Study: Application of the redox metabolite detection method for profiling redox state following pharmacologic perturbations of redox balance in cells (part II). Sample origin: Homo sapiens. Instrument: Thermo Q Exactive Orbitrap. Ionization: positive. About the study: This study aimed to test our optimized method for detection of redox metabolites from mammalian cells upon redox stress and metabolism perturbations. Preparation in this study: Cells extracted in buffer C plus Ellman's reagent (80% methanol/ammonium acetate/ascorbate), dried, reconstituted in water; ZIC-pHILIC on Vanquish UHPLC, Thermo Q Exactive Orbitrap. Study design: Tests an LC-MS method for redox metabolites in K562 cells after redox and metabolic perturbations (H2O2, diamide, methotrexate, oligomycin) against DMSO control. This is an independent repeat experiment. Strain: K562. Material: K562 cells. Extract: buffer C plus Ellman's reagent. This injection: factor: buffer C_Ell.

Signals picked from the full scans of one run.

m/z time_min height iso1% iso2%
116.059 7.17 3.1e5 - -
270.144 7.17 2.8e5 - -
297.079 7.17 2.3e5 - -
220.093 7.17 2.2e5 - -
448.990 7.17 2.2e5 - -
253.115 7.17 1.9e5 - -
418.960 7.17 1.8e5 - -
374.042 7.17 1.4e5 - -
146.092 7.17 1.4e5 - -
97.991 7.17 1.1e5 - -
177.113 7.17 1.1e5 - -
384.143 7.21 7.9e5 - -
249.184 7.21 4.0e5 - -
352.060 7.21 3.9e5 - -
121.081 7.21 3.4e5 - -
162.997 7.21 3.3e5 - -
236.998 7.21 2.6e5 - -
191.164 7.21 2.1e5 - -
451.006 7.21 2.1e5 - -
467.124 7.21 1.9e5 - -
163.133 7.21 1.9e5 - -
808.143 7.21 1.9e5 - -
378.996 7.21 1.5e5 - -
328.011 7.21 1.3e5 - -
257.124 7.21 1.2e5 - -
214.099 7.21 9.5e4 - -
231.133 7.24 1.1e6 - -
228.086 7.24 9.9e5 - -
152.047 7.24 8.8e5 - -
116.103 7.24 8.5e5 - -
116.078 7.24 8.5e5 - -
116.063 7.24 8.2e5 - -
786.162 7.24 5.7e5 44 -
192.074 7.24 5.3e5 - -
135.101 7.24 4.8e5 - -
75.075 7.24 3.7e5 - -
354.201 7.24 3.2e5 - -
154.026 7.24 3.0e5 - -
154.044 7.24 2.9e5 - -
310.106 7.24 2.7e5 - -
234.982 7.24 2.4e5 - -
409.269 7.24 2.0e5 - -
390.147 7.24 1.9e5 - -
250.999 7.24 1.8e5 - -
152.082 7.24 1.6e5 - -
269.080 7.24 1.2e5 - -
327.157 7.28 1.0e6 - -
211.105 7.28 8.9e5 - -
160.096 7.28 6.6e5 - -
116.084 7.28 4.8e5 - -
227.079 7.28 2.3e5 - -
122.096 7.28 2.0e5 - -
597.110 7.28 2.0e5 - -
83.060 7.28 1.5e5 - -
116.077 7.31 9.5e5 - -
575.129 7.31 6.0e5 - -
144.102 7.31 2.2e5 - -
203.223 7.31 1.7e5 - -
97.991 7.31 1.3e5 - -
198.127 7.31 1.0e5 - -
282.221 7.31 7.3e4 - -
455.179 7.35 8.3e5 28 -
170.083 7.35 2.5e5 - -
378.138 7.35 1.8e5 - -
381.179 7.35 1.8e5 - -
371.150 7.35 1.4e5 - -
159.117 7.35 1.2e5 - -
125.071 7.35 1.2e5 - -
136.021 7.35 1.2e5 - -
298.096 7.35 1.0e5 - -
96.068 7.35 9.2e4 - -
95.060 7.35 8.7e4 - -
436.341 7.35 6.6e4 - -
171.090 7.39 4.2e5 - -
172.120 7.39 2.4e5 - -
576.131 7.39 1.7e5 - -
385.218 7.39 1.7e5 - -
252.048 7.39 1.6e5 - -
782.563 7.39 1.5e5 - -
421.334 7.39 1.5e5 - -
236.072 7.39 1.3e5 - -
787.599 7.39 1.3e5 - -
328.011 7.39 1.2e5 - -
182.016 7.39 1.1e5 - -
746.603 7.39 1.0e5 - -
366.115 7.39 1.0e5 - -
145.170 7.39 9.3e4 - -
248.076 7.39 8.9e4 - -
300.201 7.39 8.6e4 - -
163.075 7.39 7.8e4 - -
789.615 7.39 5.6e4 - -
226.044 7.42 8.4e5 - -
263.075 7.42 7.1e5 - -
145.099 7.42 5.3e5 - -
285.057 7.42 5.1e5 - -
124.047 7.42 4.0e5 - -
219.097 7.42 3.9e5 - -
183.078 7.42 3.7e5 - -
121.065 7.42 3.7e5 - -
142.096 7.42 2.8e5 - -
126.102 7.42 2.7e5 - -
220.036 7.42 2.5e5 - -
137.059 7.42 2.3e5 - -
245.065 7.42 2.1e5 - -
301.031 7.42 1.6e5 - -
241.079 7.42 1.2e5 - -
195.074 7.42 1.2e5 - -
375.041 7.42 1.1e5 - -
187.107 7.42 1.1e5 - -
130.142 7.42 1.0e5 - -
288.202 7.42 9.0e4 - -
251.185 7.42 8.5e4 - -
451.301 7.42 6.6e4 - -
151.111 7.42 6.4e4 - -
95.049 7.42 6.3e4 - -
131.118 7.42 6.1e4 - -
174.084 7.46 6.3e5 - -
277.088 7.46 4.0e5 - -
193.094 7.46 2.8e5 - -
118.065 7.46 2.7e5 - -
175.057 7.46 2.7e5 - -
171.074 7.46 2.5e5 - -
182.069 7.46 2.2e5 - -
91.054 7.46 2.1e5 - -
175.119 7.46 2.1e5 - -
191.105 7.46 2.0e5 - -
130.067 7.46 1.8e5 - -
122.081 7.46 1.5e5 - -
116.076 7.46 1.5e5 - -
248.016 7.46 1.5e5 - -
107.049 7.46 1.4e5 - -
344.133 7.46 1.4e5 - -
431.383 7.46 1.2e5 - -
496.144 7.46 1.2e5 - -
127.076 7.46 1.1e5 - -
198.076 7.46 1.1e5 - -
429.100 7.46 1.1e5 - -
451.006 7.46 1.0e5 - -
620.434 7.46 9.6e4 - -
109.076 7.46 9.1e4 - -
284.098 7.46 8.8e4 - -
184.180 7.46 8.7e4 - -
261.054 7.46 8.3e4 - -
438.378 7.46 8.2e4 - -
150.076 7.46 6.9e4 - -
183.160 7.46 5.8e4 - -
331.001 7.49 3.0e5 - -
235.080 7.49 2.2e5 - -
340.267 7.49 1.8e5 - -
308.133 7.49 1.6e5 - -
139.123 7.49 1.6e5 - -
448.362 7.49 1.5e5 - -
237.195 7.49 1.5e5 - -
273.107 7.49 1.5e5 - -
428.274 7.49 1.3e5 - -
576.409 7.49 1.2e5 - -
134.081 7.49 1.1e5 - -
440.053 7.49 1.1e5 - -
167.058 7.49 9.4e4 - -
330.008 7.49 8.7e4 - -
445.164 7.49 8.1e4 - -
304.247 7.49 8.0e4 - -
560.469 7.49 8.0e4 - -
74.060 7.49 7.4e4 - -
157.133 7.49 6.6e4 - -
383.217 7.49 5.9e4 - -
255.008 7.53 1.1e5 - -
179.106 7.53 1.1e5 - -
252.095 7.53 1.0e5 - -
260.196 7.53 9.7e4 - -
372.065 7.53 9.1e4 - -
86.060 7.53 9.0e4 - -
132.065 7.53 7.8e4 - -
762.588 7.53 7.2e4 - -
488.356 7.53 6.9e4 - -
611.181 7.53 6.2e4 - -
189.087 7.57 2.9e5 - -
199.169 7.57 1.3e5 - -
235.128 7.57 1.3e5 - -
125.071 7.57 9.0e4 - -
133.061 7.57 8.6e4 - -
248.026 7.57 7.5e4 - -
625.736 7.57 7.0e4 - -
233.045 7.57 7.0e4 - -
115.050 7.57 6.5e4 - -
161.092 7.60 1.5e5 - -
224.058 7.60 1.2e5 - -
215.223 7.60 1.2e5 - -
252.996 7.60 1.1e5 - -
128.953 7.60 1.1e5 - -
285.091 7.60 8.3e4 - -
195.101 7.60 8.3e4 - -
146.092 7.60 7.2e4 - -
162.104 7.64 3.9e5 - -
276.143 7.64 3.7e5 - -
162.057 7.64 2.2e5 - -
464.372 7.64 1.0e5 - -
285.199 7.64 8.5e4 - -
203.183 7.64 8.2e4 - -
169.133 7.64 5.6e4 - -
162.106 7.68 9.3e5 - -
236.013 7.68 4.6e5 - -
417.208 7.68 1.8e5 - -
208.169 7.68 1.3e5 - -
610.182 7.68 1.2e5 - -
153.040 7.68 1.2e5 - -
210.196 7.68 1.1e5 - -
102.091 7.68 1.1e5 - -
177.113 7.68 8.3e4 - -
664.459 7.68 7.2e4 - -
482.403 7.68 6.7e4 - -
436.340 7.68 6.0e4 - -
144.102 7.71 1.0e6 - -
163.109 7.71 5.2e5 - -
307.064 7.71 1.4e5 - -
285.081 7.71 1.3e5 - -
450.022 7.71 9.8e4 - -
233.063 7.75 3.1e5 - -
230.113 7.75 1.5e5 - -
82.014 7.75 9.9e4 - -
229.093 7.75 8.8e4 - -
222.043 7.75 8.6e4 - -
163.042 7.75 7.8e4 - -
138.055 7.75 7.2e4 - -
560.469 7.75 6.8e4 - -
220.117 7.75 5.8e4 - -
279.101 7.78 2.4e5 - -
146.112 7.78 1.5e5 - -
225.098 7.78 1.4e5 - -
283.000 7.78 1.1e5 - -
253.129 7.78 8.8e4 - -
171.089 7.78 7.7e4 - -
229.079 7.78 7.5e4 - -
177.091 7.78 7.0e4 - -
84.044 7.78 6.7e4 - -
218.113 7.78 5.5e4 - -
230.186 7.82 3.6e5 - -
213.063 7.82 3.3e5 - -
261.120 7.82 3.0e5 - -
832.112 7.82 2.4e5 - -
405.569 7.82 2.3e5 - -
392.192 7.82 2.1e5 - -
264.107 7.82 1.5e5 - -
251.075 7.82 1.4e5 - -
407.110 7.82 1.4e5 - -
371.112 7.82 1.3e5 - -
532.084 7.82 1.3e5 - -
134.081 7.82 1.2e5 - -
440.205 7.82 1.2e5 - -
226.025 7.82 1.0e5 - -
266.068 7.82 9.1e4 - -
854.091 7.82 9.1e4 - -
399.249 7.82 8.4e4 - -
293.062 7.82 8.1e4 - -
160.097 7.82 7.9e4 - -
128.070 7.82 6.3e4 - -
120.055 7.82 6.0e4 - -
156.102 7.86 8.7e5 8 -
277.089 7.86 8.1e5 - -
85.028 7.86 3.6e5 - -
129.066 7.86 1.9e5 - -
274.187 7.86 1.8e5 - -
236.072 7.86 1.6e5 - -
414.140 7.86 1.0e5 - -
624.170 7.86 8.0e4 - -
284.135 7.86 6.9e4 - -
170.128 7.86 4.9e4 - -
147.022 7.89 6.2e5 - -
391.101 7.89 6.0e5 - -
219.026 7.89 4.8e5 - -
89.034 7.89 2.4e5 - -
112.075 7.89 2.1e5 - -
390.104 7.89 1.8e5 - -
413.083 7.89 1.7e5 - -
221.113 7.89 1.6e5 - -
220.070 7.89 1.4e5 - -
163.060 7.89 1.4e5 - -
192.086 7.89 1.2e5 - -
407.075 7.89 1.2e5 - -
590.122 7.89 9.8e4 - -
252.107 7.89 9.7e4 - -
230.006 7.89 9.6e4 - -
186.076 7.89 8.4e4 - -
125.071 7.89 8.4e4 - -
176.105 7.89 7.4e4 - -
145.049 7.93 6.0e5 - -
198.097 7.93 5.8e5 - -
249.107 7.93 5.2e5 - -
241.129 7.93 4.9e5 - -
127.039 7.93 3.6e5 - -
386.145 7.93 1.9e5 - -
316.187 7.93 1.2e5 - -
143.081 7.93 1.2e5 - -
281.029 7.93 1.2e5 - -
203.139 7.93 9.7e4 - -
399.080 7.93 9.4e4 - -
246.108 7.93 8.8e4 - -
325.143 7.93 8.3e4 - -
212.087 7.93 7.6e4 - -
591.107 7.93 6.8e4 - -
450.022 7.93 6.0e4 - -
97.028 7.93 5.7e4 - -
272.112 7.93 5.2e4 - -
148.097 7.96 1.0e6 7 -
376.026 7.96 6.5e5 - -
314.084 7.96 5.9e5 18 -
130.086 7.96 2.0e5 - -
389.214 7.96 1.2e5 - -
256.081 7.96 1.1e5 - -
355.233 7.96 9.8e4 - -
328.105 7.96 9.4e4 - -
394.082 7.96 8.7e4 - -
626.741 7.96 8.7e4 - -
105.074 7.96 8.6e4 - -
248.016 7.96 8.5e4 - -
399.143 7.96 8.4e4 - -
222.097 7.96 8.3e4 - -
212.084 7.96 8.3e4 - -
186.160 7.96 7.9e4 - -
126.055 7.96 7.4e4 - -
189.123 7.96 7.4e4 - -
166.107 7.96 7.1e4 - -
333.030 7.96 6.2e4 - -
227.175 7.96 6.1e4 - -
84.081 7.96 5.8e4 - -
269.124 7.96 5.7e4 - -
146.171 7.96 5.7e4 - -
172.133 7.96 5.6e4 - -
244.129 8.00 9.8e5 14 -
149.026 8.00 7.2e5 - -
274.091 8.00 4.9e5 16 -
204.009 8.00 2.2e5 - -
405.189 8.00 1.6e5 - -
210.017 8.00 1.4e5 - -
181.008 8.00 1.3e5 - -
172.067 8.00 1.1e5 - -
233.046 8.00 9.7e4 - -
172.096 8.00 9.5e4 - -
337.160 8.00 9.1e4 - -
102.055 8.00 8.6e4 - -
330.058 8.00 7.1e4 - -
220.117 8.00 6.8e4 - -
257.074 8.00 6.5e4 - -
400.080 8.00 5.7e4 - -
195.074 8.00 5.3e4 - -
236.149 8.04 2.6e5 - -
288.166 8.04 1.7e5 - -
150.058 8.04 7.1e4 - -
82.014 8.04 6.4e4 - -
150.112 8.04 5.7e4 - -
209.153 8.04 5.0e4 - -
123.040 8.07 1.8e5 - -
471.292 8.07 9.9e4 - -
100.076 8.07 9.4e4 - -
145.170 8.07 7.6e4 - -
146.159 8.07 7.4e4 - -
172.169 8.07 6.9e4 - -
374.062 8.07 6.7e4 - -
90.091 8.07 6.5e4 - -
84.044 8.07 5.2e4 - -
209.003 8.11 2.1e5 - -
224.112 8.11 1.9e5 - -
225.048 8.11 1.2e5 - -
377.030 8.11 1.1e5 - -
243.108 8.11 9.3e4 - -
263.052 8.11 7.1e4 - -
195.101 8.11 7.0e4 - -
251.185 8.11 6.7e4 - -
261.242 8.11 5.6e4 - -
169.133 8.11 5.4e4 - -
127.061 8.11 5.4e4 - -
317.145 8.11 5.2e4 - -
220.133 8.11 5.1e4 - -
247.128 8.15 5.9e5 10 -
530.997 8.15 3.7e5 - -
203.066 8.15 2.1e5 - -
207.086 8.15 2.0e5 - -
231.145 8.15 1.7e5 - -
270.154 8.15 1.2e5 - -
226.082 8.15 1.2e5 - -
261.108 8.15 1.0e5 - -
242.123 8.15 9.6e4 - -
169.035 8.15 7.1e4 - -
255.118 8.15 6.6e4 - -
393.116 8.15 5.6e4 - -
361.207 8.18 4.0e5 - -
213.015 8.18 2.0e5 - -
406.131 8.18 1.8e5 - -
117.066 8.18 1.5e5 - -
276.050 8.18 1.2e5 - -
375.223 8.18 1.0e5 - -
283.139 8.18 9.0e4 - -
221.113 8.18 7.8e4 - -
246.000 8.18 6.5e4 - -
116.107 8.18 6.3e4 - -
159.149 8.18 5.9e4 - -
399.346 8.18 5.1e4 - -
269.039 8.22 8.4e5 - -
204.086 8.22 4.3e5 - -
398.008 8.22 3.3e5 - -
